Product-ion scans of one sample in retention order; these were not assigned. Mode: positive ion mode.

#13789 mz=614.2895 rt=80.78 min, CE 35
244.1633:15 271.2577:13 283.3550:14 355.2977:13 365.7901:16 387.1093:12 397.3340:19 410.2421:12 413.2924:12 442.3597:14 458.4796:14 463.3679:16 475.2048:14 481.3364:20 484.4423:17 506.8237:13 512.4564:17 517.5853:14 521.3221:20 525.5428:16 532.5995:13 533.4492:14 543.3062:17 547.3936:16 551.1802:21 555.2779:12 560.1442:15 561.4737:21 564.3601:13 569.2168:16 570.3918:12 577.5074:13 578.5294:33 579.6819:14 595.4995:100 596.3952:87

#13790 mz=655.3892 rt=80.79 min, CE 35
266.2209:9 273.1920:6 298.2992:16 311.3734:9 347.3372:8 362.1968:6 371.1348:6 381.8242:10 387.3879:10 426.7181:6 448.4357:7 467.4812:6 483.0544:6 483.8403:8 497.4501:7 499.1817:7 508.5854:10 515.2302:10 517.5582:7 526.3929:7 539.4952:6 541.3740:8 554.3271:16 579.5474:7 587.2158:10 596.4492:7 597.3467:21 601.6138:9 607.3055:9 610.3646:13 620.9273:19 625.4842:20 632.6760:12 637.4798:66 638.2711:100 639.2534:25

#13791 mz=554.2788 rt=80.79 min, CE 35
274.9801:5 280.2762:9 283.3474:5 293.1311:5 298.0317:4 330.4004:5 339.0927:2 344.7017:3 348.3123:5 350.0652:3 372.2654:2 401.8797:4 407.2565:2 423.0464:4 424.6888:5 427.3457:3 433.3905:3 452.3083:6 455.2818:4 464.2846:2 465.5599:5 471.3500:3 479.7081:3 480.5847:4 492.1510:4 493.7711:8 494.5552:5 495.4011:8 503.9623:5 508.3824:6 510.4869:2 518.2794:9 524.2520:3 535.4465:18 536.5279:100 537.3950:11

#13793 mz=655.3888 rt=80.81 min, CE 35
227.1838:10 232.0714:6 238.2691:6 267.2786:7 271.2021:16 325.2668:6 331.1712:6 347.0760:11 373.3759:7 390.7402:9 403.3010:7 407.4016:6 410.4086:6 441.9235:8 491.5825:10 496.0181:7 513.8278:7 521.5525:9 548.5782:13 553.8964:8 557.7296:8 565.2653:9 572.5443:6 574.0649:6 588.3371:7 592.3237:8 595.6537:15 602.5349:8 605.3514:17 611.4460:16 613.6312:8 620.1293:9 625.0703:6 627.5800:7 636.5522:69 637.5445:100

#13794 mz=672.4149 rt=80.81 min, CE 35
204.9941:11 271.1924:12 384.9712:30 414.4218:17 464.6932:22 467.6898:21 471.5674:14 474.3171:14 500.7208:17 501.4456:19 514.5651:13 525.4158:11 526.3918:13 532.4371:12 538.1620:16 543.5663:11 566.5402:13 570.0897:22 574.4503:27 583.3928:19 585.4548:28 587.1999:17 591.5530:43 596.0030:13 598.4802:12 608.8007:16 612.5100:19 614.6439:11 629.4727:29 630.6731:18 636.5453:19 640.5434:12 645.3547:18 653.5646:34 654.5368:100 655.3423:32

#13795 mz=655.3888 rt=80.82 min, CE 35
255.1159:8 299.1796:12 377.4144:8 389.4302:11 398.9286:12 405.3149:15 445.8746:11 450.3099:8 474.3994:9 494.2600:8 507.1281:8 512.5457:14 515.4138:25 521.0292:10 541.4045:8 553.8665:19 556.8005:14 566.8569:17 581.4197:13 592.6010:10 597.6964:15 600.5811:13 607.5237:22 609.3167:12 610.3631:22 612.5814:10 615.3649:10 620.6110:13 624.4492:12 625.4988:11 628.8582:9 633.2890:8 635.1813:8 637.6213:100 638.5304:68 639.4104:10

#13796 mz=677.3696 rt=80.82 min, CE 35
347.1488:2 515.4232:100 516.5837:10 659.0997:1

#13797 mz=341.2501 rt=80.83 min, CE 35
109.1068:1 159.0601:1 173.0190:1 283.2190:3 307.2590:6 325.2964:100

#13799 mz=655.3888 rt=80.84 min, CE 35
234.9895:8 356.0112:6 358.9945:6 380.4209:7 389.4239:10 393.4276:6 436.3605:7 441.5031:7 493.5150:6 501.0721:9 515.4214:7 522.2303:6 526.2686:6 531.5723:13 540.6121:6 545.5185:15 551.4675:6 558.8824:7 578.4979:9 588.3901:14 589.2665:10 594.3996:11 595.5370:6 603.4083:13 607.4651:9 611.1852:11 611.8992:6 620.1447:8 624.4535:9 627.4642:6 630.9072:11 633.4772:8 637.5562:100 638.5568:62 639.4734:9 640.7985:20

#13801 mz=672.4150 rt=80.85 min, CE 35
249.1487:8 283.3247:8 293.1764:4 355.2908:5 393.2313:4 401.4416:5 471.4775:7 475.3797:8 497.2330:5 498.3080:4 501.4973:4 529.8533:9 532.5483:4 539.1508:6 549.2517:5 555.1749:5 558.8959:4 573.4657:5 575.4453:8 577.5852:4 587.1713:11 588.5534:3 595.4946:5 597.3864:5 602.1413:4 603.5819:5 613.4418:6 615.5928:4 627.5648:19 629.2144:4 637.0234:4 641.7001:8 652.1465:7 654.4228:24 655.3557:100 656.4662:18

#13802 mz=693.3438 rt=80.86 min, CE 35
271.0255:36 274.9760:26 287.1404:20 293.1390:82 303.3036:15 321.2170:15 327.0965:19 351.2747:46 434.3897:17 443.3542:25 447.3057:17 449.3082:20 455.3778:66 481.3280:30 491.4316:91 509.3626:35 530.9125:27 531.5665:16 537.3188:20 539.1152:39 550.6117:24 552.5470:19 555.7592:18 587.5748:26 595.6522:30 600.6398:32 605.5695:18 620.5073:16 635.4520:18 646.9409:28 649.3927:33 656.2792:22 656.9212:24 674.6738:100 675.6147:42 676.3282:16

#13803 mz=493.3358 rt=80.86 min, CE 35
250.0468:4 259.9743:8 271.2563:6 280.7624:4 295.3531:5 298.9954:5 312.7004:9 324.3849:9 336.8214:5 343.3085:5 359.3188:9 379.3786:10 381.2970:8 383.3343:5 398.0605:6 405.4153:11 412.2888:5 418.2348:7 419.4381:5 421.9970:5 423.2453:11 423.8596:4 431.2530:9 433.4132:13 434.4985:11 435.2041:7 447.3912:22 451.3973:10 452.4846:8 456.9062:18 464.9561:10 466.1371:7 470.4566:7 475.4704:100 476.4422:8 483.8159:6

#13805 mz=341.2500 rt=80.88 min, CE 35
107.0200:1 109.1069:2 121.0756:3 123.0835:1 135.0331:3 147.0403:2 149.0467:3 161.1032:2 169.1352:1 172.9260:1 174.9484:1 187.0704:1 203.1053:1 217.1111:3 231.1348:1 245.1080:2 247.2858:5 295.1989:1 299.2896:2 305.3202:3 323.2725:100

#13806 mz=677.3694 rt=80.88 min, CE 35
347.2656:3 515.4398:100 516.4086:11 659.1484:2

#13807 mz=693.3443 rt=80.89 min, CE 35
231.0589:15 251.1316:13 261.2438:11 293.2399:13 335.2279:31 351.1240:17 391.4049:16 397.2018:15 437.1409:17 439.4604:10 443.1194:12 455.0286:36 491.3868:45 493.2999:10 503.3508:13 514.4866:10 519.6285:10 520.5279:10 521.5792:20 531.5788:30 541.0310:13 543.5286:14 550.4811:10 559.4150:13 564.9566:37 595.6653:32 612.4136:13 618.4990:13 634.1458:27 637.4175:10 649.5181:33 656.9996:28 657.8652:18 663.7008:13 674.5217:57 675.4575:100

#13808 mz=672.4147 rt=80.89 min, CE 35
212.2333:6 293.1505:7 313.2968:5 323.2037:6 358.9132:8 405.1280:7 411.4845:7 419.4354:12 496.1044:6 501.5075:6 511.3802:5 521.6562:5 523.1550:9 527.7458:4 575.4164:6 577.2641:8 581.6060:7 584.4554:15 585.5233:13 587.3250:15 591.0164:6 592.2109:13 595.8087:10 596.8900:6 599.4144:11 613.6166:16 615.5491:12 623.3118:12 627.4321:14 629.2286:28 630.3271:15 640.6175:4 655.4266:100 656.5044:13 658.5696:7 659.4227:7

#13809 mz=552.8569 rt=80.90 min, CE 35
202.9595:12 209.0562:9 241.1817:14 265.1738:9 290.8749:12 299.2627:9 317.1921:12 347.2663:11 355.3870:16 365.3886:14 368.3229:11 382.2720:22 387.2144:16 389.3444:18 405.4036:12 407.0880:10 413.2042:11 418.9390:11 435.5289:11 436.4419:21 438.3829:11 454.4473:15 462.3314:10 479.1979:18 488.9026:10 489.5375:13 493.7141:11 495.3240:10 507.4376:45 509.5533:22 516.8018:11 521.4874:13 523.2052:10 524.2569:9 534.2620:61 535.3643:100

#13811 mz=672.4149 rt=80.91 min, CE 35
244.0510:14 293.1543:21 326.1768:17 347.2503:17 385.3276:32 391.4459:10 407.1776:12 408.4221:12 419.2593:12 467.2743:11 487.2131:12 489.3626:25 510.8911:11 527.6716:11 531.5117:16 541.2787:32 547.5056:25 557.4798:13 559.5450:11 569.5580:10 580.0153:16 581.3279:14 587.4855:39 591.7706:34 603.4919:15 613.1890:35 616.3842:11 617.8112:12 622.4907:13 627.0851:18 629.4225:40 641.3461:73 645.9025:12 654.5082:37 655.5460:100 656.4162:13

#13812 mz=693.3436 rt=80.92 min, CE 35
201.0798:12 242.9170:22 293.1453:25 309.2671:11 310.9453:22 315.0303:16 320.8218:11 408.8792:21 436.3076:11 437.1313:19 443.3773:18 455.2809:49 459.3906:13 477.4222:17 491.3172:100 493.3521:16 502.7206:13 513.6894:13 521.5958:11 523.4610:20 534.2692:12 590.2346:18 591.5625:14 595.4968:34 596.1942:14 606.1379:15 612.6237:15 613.2711:13 617.8846:23 635.6075:11 649.5746:15 658.2031:15 660.8773:34 663.3560:12 674.4069:63 675.5781:40

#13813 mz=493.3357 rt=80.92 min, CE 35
161.0482:6 207.0126:6 211.2268:10 217.0225:7 231.1152:7 242.2884:6 249.0815:9 257.8505:8 279.2454:9 281.3245:11 284.2669:11 308.3619:8 323.1188:10 333.0175:10 343.1780:12 363.4067:6 373.4320:12 391.3508:11 393.2765:6 398.3076:9 405.2550:13 419.3573:29 431.4740:7 433.2130:6 435.3209:23 449.2393:7 456.9540:21 461.1337:15 465.3363:8 471.4285:14 472.5077:5 474.8500:50 475.5637:100 476.3736:11 483.5004:22 484.2653:22

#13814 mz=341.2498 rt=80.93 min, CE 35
109.0853:2 121.0599:3 123.0859:1 135.0285:4 147.0213:2 149.0041:2 161.1282:2 173.1362:1 175.0924:1 189.1558:2 203.0956:1 205.1716:2 217.1847:3 231.0539:1 245.2234:2 247.2331:5 299.1272:2 305.3560:2 323.2411:100

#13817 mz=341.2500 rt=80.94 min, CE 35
107.0081:1 109.0621:3 121.0882:3 123.1241:1 134.9842:4 146.9014:2 149.1604:3 161.1047:2 163.1807:1 173.0468:1 174.9321:1 189.1317:2 191.2271:1 203.1621:1 205.1997:1 217.1715:2 231.1473:2 245.2816:2 247.2437:5 299.2616:2 305.3328:2 313.2884:1 323.3343:100

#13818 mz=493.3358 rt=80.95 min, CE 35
231.0828:9 242.7941:6 246.1894:7 277.1446:18 283.2222:5 285.3179:5 303.0307:5 309.2363:6 313.2650:6 321.2878:5 336.0003:7 341.3708:18 343.6690:11 365.2082:11 367.4521:4 379.4132:8 386.0865:5 401.2511:7 403.9803:5 405.0840:11 407.2080:14 412.4069:18 419.5046:5 432.3772:11 435.3246:8 439.1931:5 447.3007:10 455.0015:12 457.3446:5 460.1552:10 463.2949:6 465.3476:7 470.1528:7 475.2508:100 481.0670:6 484.4480:9

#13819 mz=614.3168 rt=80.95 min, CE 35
265.2328:9 282.2913:13 296.9340:20 307.1265:17 322.1823:11 322.9083:9 341.2452:12 347.3921:13 368.0366:11 384.2578:8 407.4523:9 415.3105:9 423.3596:24 444.6589:10 451.4037:13 481.2394:22 493.3097:10 518.1958:12 521.3452:12 536.6561:13 537.5667:9 546.8629:21 552.3426:18 565.4883:9 567.4739:27 568.6313:18 569.3931:14 572.3907:18 577.5015:30 581.0611:24 585.3771:19 595.3797:100 596.2986:67 597.4615:17 604.4856:8 605.2728:13

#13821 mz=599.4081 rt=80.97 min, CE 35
197.1122:6 203.0855:4 207.1015:4 211.2512:5 221.1732:41 259.3160:4 271.1835:4 273.2530:6 281.3506:8 293.3303:4 309.1986:6 313.3682:4 341.0805:6 355.4296:6 364.1847:7 365.2880:6 373.4241:4 375.4611:8 383.2477:6 391.3334:25 401.4542:8 409.3215:5 415.8826:6 419.4473:8 423.3392:6 493.2736:6 507.4940:100 525.6440:6 539.5182:9 541.2333:5 543.4036:5 553.4303:14 563.5005:17 572.4682:4 580.4084:10 581.5222:66

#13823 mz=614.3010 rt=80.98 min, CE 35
213.1073:9 226.2085:9 261.0454:15 305.0631:8 345.2513:15 347.0649:8 357.2091:9 365.2971:10 381.2161:10 410.4559:8 434.0285:11 441.1990:16 443.2893:9 456.3319:8 484.4519:10 493.3865:8 499.9453:13 517.8225:13 523.0288:21 527.2679:10 532.0119:20 532.9729:10 540.2838:9 553.6237:36 554.6699:23 555.8039:10 567.5502:9 574.4462:12 575.7706:9 578.3242:10 581.4284:25 582.4726:8 586.2379:10 595.4438:93 596.4556:100 606.1021:14

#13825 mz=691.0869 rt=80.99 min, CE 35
257.2949:26 270.2406:19 271.0675:20 317.3822:34 399.2622:47 417.4931:24 420.3141:34 476.4621:39 503.5189:46 513.4446:45 515.3092:22 518.5843:27 529.3636:43 537.4792:45 540.5005:35 549.3367:56 553.6493:19 563.6603:53 565.6480:28 576.2079:24 583.6725:43 591.7477:28 592.6680:84 623.1828:23 627.5756:19 630.7148:21 632.5029:57 645.7606:24 651.9892:29 654.9041:26 658.2380:27 663.9634:34 667.9194:31 672.0060:100 673.0394:55 673.7014:60

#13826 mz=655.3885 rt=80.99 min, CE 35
307.0267:5 362.9963:5 391.0506:4 418.0241:7 421.4070:6 424.4648:7 429.4865:5 430.4738:4 435.2458:6 461.5220:7 463.1420:6 501.6553:4 515.9512:13 537.3539:4 539.5685:10 555.4573:4 556.8978:5 557.6020:10 570.4130:4 571.5663:25 576.5508:10 589.6745:15 593.3182:4 595.5327:5 599.5768:9 605.5920:5 607.1110:7 613.6239:5 621.6118:4 622.9743:4 625.3875:19 626.6469:4 633.7037:13 638.7953:35 639.5496:100 640.4070:4

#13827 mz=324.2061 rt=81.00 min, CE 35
212.0719:3 268.1376:100 306.1290:2

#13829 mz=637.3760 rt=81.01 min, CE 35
201.0414:5 203.8984:4 219.1492:3 237.1340:3 287.2563:4 288.1208:5 295.3069:3 302.1670:2 309.2727:3 313.2857:100 319.3562:4 373.3354:3 377.3604:5 397.2052:6 409.2471:9 423.7069:3 439.3440:18 453.3094:3 457.3803:76 474.7235:6 475.3305:16 502.2841:3 537.6216:3 548.4648:3 560.3296:4 565.3116:7 575.3262:4 577.3240:11 578.3757:7 584.4869:3 591.0203:4 592.4738:4 605.4577:5 618.4052:16 619.3643:31 627.6344:4

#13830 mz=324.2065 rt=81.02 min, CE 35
212.1330:3 268.1696:100 306.3089:1

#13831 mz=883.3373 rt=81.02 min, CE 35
271.1310:100 313.2444:2 346.9021:3 367.0632:3 385.3963:3 410.2355:2 412.9337:2 433.1230:5 475.1046:4 484.1152:4 501.1232:5 519.1976:62 549.4382:2 554.6626:3 570.2387:2 599.4791:4 635.4525:15 646.9632:2 677.5920:4 681.5146:2 683.6029:3 688.4666:2 720.6967:3 741.3705:5 793.6465:3 795.4207:2 797.2466:12 800.3818:4 812.3033:5 820.7283:2 822.7314:2 823.7180:2 843.5375:2 847.6175:4 864.4401:14 865.2413:7

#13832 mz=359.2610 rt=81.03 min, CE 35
105.9798:3 135.0597:1 165.2020:1 177.2273:1 188.1055:1 203.1529:1 204.1907:1 207.0612:1 219.8088:1 227.0967:1 229.2260:1 241.9766:1 245.1407:2 247.1328:5 251.2224:10 255.3187:1 269.2662:1 270.0961:2 276.1104:2 283.1148:2 285.0886:2 295.9417:3 297.0851:2 298.1553:3 299.1421:1 312.9040:2 315.3560:6 323.2765:7 327.3798:2 329.1703:1 331.3697:2 337.8592:2 340.4207:67 341.2957:100 342.3630:2 350.4336:1

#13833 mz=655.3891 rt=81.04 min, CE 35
319.2230:6 339.3608:11 354.7340:12 377.1425:7 387.1860:9 407.3948:10 425.4928:7 457.2437:10 473.5790:8 485.3596:13 493.2308:6 515.4564:7 516.8215:14 520.1688:6 529.5696:6 533.8810:12 559.2625:12 568.2330:9 581.3204:18 584.8770:8 592.7182:10 597.1775:7 599.5156:12 613.0468:9 616.7839:8 621.4117:8 625.3811:14 628.9420:8 629.8217:14 638.7433:46 639.3519:100 641.0250:8 642.5414:6 644.3345:8 647.8906:6 648.7679:7

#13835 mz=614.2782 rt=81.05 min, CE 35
275.0770:9 291.1807:9 351.1979:9 363.2548:10 399.8278:9 435.4944:9 443.2333:17 445.3403:9 463.3484:9 474.0823:18 481.7537:8 488.7717:9 489.7817:9 501.8642:13 516.3823:12 525.4583:17 526.3583:29 532.4025:9 537.3166:12 541.8564:10 543.8668:14 544.6815:8 551.1451:12 552.6467:16 554.4681:11 557.7120:9 560.5883:12 567.6066:17 568.3393:19 570.2218:24 573.1072:23 577.4166:27 581.3647:9 595.3777:100 596.5024:32 604.3728:26

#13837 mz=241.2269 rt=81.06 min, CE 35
92.9812:3 95.0636:4 107.0235:3 118.8902:3 121.0633:9 131.0514:6 136.9352:4 138.9586:15 143.1210:21 144.9506:5 149.0051:8 155.0080:6 157.0805:11 159.1094:10 165.1254:5 167.1505:28 169.1351:14 171.0740:13 177.1862:13 179.1636:6 180.9550:5 181.8156:7 183.0170:15 195.2133:12 196.2128:10 199.1224:20 200.0572:4 205.1945:4 209.0626:8 210.1521:13 211.0052:13 211.9894:3 213.1369:39 217.8380:4 223.1628:100 226.0109:31

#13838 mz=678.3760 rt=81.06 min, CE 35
347.2011:3 515.4083:100 516.4248:34 517.3779:2 660.6050:2

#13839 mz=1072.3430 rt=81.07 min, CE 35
508.9605:38 580.1866:14 595.0223:58 609.4730:40 630.6193:56 650.4901:14 691.3815:21 702.6315:17 729.8387:73 731.5392:32 747.7264:45 757.7273:23 759.3286:21 763.5126:22 770.0668:50 774.6409:17 776.8281:25 783.4441:13 791.3971:36 802.1327:14 827.5657:30 843.0940:86 909.0229:100 910.5004:22 912.8379:38 947.4569:27 978.1847:15 987.4331:34 1009.4957:15 1011.5140:15 1013.6959:18 1015.8938:26 1030.6819:23 1053.9343:41 1054.8125:45 1058.3773:32

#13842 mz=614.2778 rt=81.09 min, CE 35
253.2693:8 286.9934:18 355.1200:22 357.1406:17 370.0778:10 382.9722:9 396.4798:9 409.4267:9 427.0192:11 439.3066:11 447.4303:11 449.3718:20 450.3882:8 454.9877:9 469.3754:11 471.2868:8 483.2758:13 489.4187:9 515.3073:11 525.4072:12 537.2488:8 539.5657:10 545.8061:16 551.4024:12 553.3471:26 555.4544:13 556.2358:15 567.3129:24 567.9645:12 573.1355:9 576.7460:21 577.5663:13 581.4583:27 582.6319:21 595.4539:100 596.4336:77

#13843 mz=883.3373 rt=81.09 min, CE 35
271.0660:100 323.1236:1 341.1882:2 347.3945:3 367.1465:2 379.1038:3 433.0253:4 437.2347:1 439.3546:1 475.1385:2 519.1186:52 547.4389:1 604.5535:2 608.3165:1 616.2594:1 617.2588:5 635.2708:3 639.7709:1 657.2269:1 702.4509:1 703.6684:1 708.6345:1 716.2396:1 777.0760:1 782.3834:1 797.3648:5 810.2992:2 820.4710:2 837.5318:2 838.8295:3 839.7557:3 842.3098:1 845.7013:1 847.5190:1 849.7593:1 864.6871:8

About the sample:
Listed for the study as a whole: Petroselinum crispum, blank sample
Acquired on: LTQ-FT (Thermo Fisher Scientific)
Sample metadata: cultivar: Paramount; organism: Petroselinum crispum; tissue: shoot
Title: LC-MS analysis of parsley
Accession: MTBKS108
